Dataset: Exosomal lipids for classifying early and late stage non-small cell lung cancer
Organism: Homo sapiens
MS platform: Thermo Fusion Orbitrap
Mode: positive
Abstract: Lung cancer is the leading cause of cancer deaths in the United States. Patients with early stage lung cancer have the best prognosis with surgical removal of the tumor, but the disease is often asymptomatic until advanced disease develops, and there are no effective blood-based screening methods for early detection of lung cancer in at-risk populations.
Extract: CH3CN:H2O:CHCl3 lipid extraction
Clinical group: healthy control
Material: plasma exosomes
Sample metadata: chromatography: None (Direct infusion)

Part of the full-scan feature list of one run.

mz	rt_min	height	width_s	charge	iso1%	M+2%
201.070	8.55	1.7e3	35	-	-	-
199.054	8.55	2.9e2	53	-	-	-
204.093	8.65	8.4e3	65	-	-	-
204.089	8.75	9.5e3	88	-	-	-
202.109	8.85	4.8e2	411	-	-	-
202.046	8.85	4.5e2	200	-	-	-
1198.637	8.94	1.1e3	29	-	-	-
1198.648	8.94	1.1e3	41	-	-	-
1198.493	8.94	1.0e3	41	-	-	-
340.947	8.94	7.0e2	35	-	-	-
947.068	8.94	5.9e2	35	-	-	-
340.902	8.94	5.1e2	35	-	-	-
767.126	8.94	4.5e2	35	-	-	-
1489.943	8.94	2.4e2	47	-	-	-
202.079	9.04	3.4e3	53	-	-	-
1198.523	9.04	1.3e3	29	-	-	-
1198.599	9.04	5.9e2	41	-	-	-
202.078	9.14	6.1e5	23	1	0	-
1198.611	9.14	9.1e2	41	-	-	-
1199.086	9.14	8.9e2	76	-	-	-
1198.623	9.14	7.1e2	23	-	-	-
341.068	9.14	5.6e2	70	-	-	-
340.944	9.14	5.0e2	35	-	-	-
200.062	9.24	1.1e3	41	-	-	-
1565.950	9.24	5.6e2	41	-	-	-
202.088	9.24	2.8e2	47	-	-	-
1170.297	9.24	2.7e2	59	-	-	-
202.052	9.24	2.6e2	47	-	-	-
1198.707	9.34	1.0e3	35	-	-	-
947.354	9.34	2.5e2	24	-	-	-
1199.146	9.43	1.1e3	53	-	-	-
1198.835	9.43	4.4e2	59	3	219	-
202.078	9.53	6.4e5	24	1	18	-
1199.128	9.53	1.5e3	53	-	-	-
341.087	9.53	5.7e2	35	-	-	-
616.870	9.53	4.8e2	123	-	-	-
454.104	9.53	4.3e2	53	-	-	-
1565.984	9.53	3.0e2	24	-	-	-
634.566	9.53	2.3e2	47	-	-	-
1389.949	9.53	2.0e2	41	-	-	-
1198.764	9.63	1.1e3	41	-	-	-
1198.974	9.63	7.7e2	47	-	-	-
1198.732	9.63	5.9e2	47	-	-	-
1565.737	9.63	5.0e2	41	-	-	-
341.053	9.63	4.4e2	47	-	-	-
1566.072	9.63	4.2e2	35	-	-	-
202.078	9.73	6.5e5	47	1	17	-
203.081	9.82	1.2e5	41	-	-	-
203.085	9.92	5.0e4	23	-	-	-
199.054	9.92	2.2e2	35	-	-	-
1199.002	10.02	1.7e3	35	-	-	-
1198.852	10.12	1.1e3	100	-	-	-
203.081	10.22	1.2e5	35	-	-	-
204.093	10.31	9.0e3	23	-	-	-
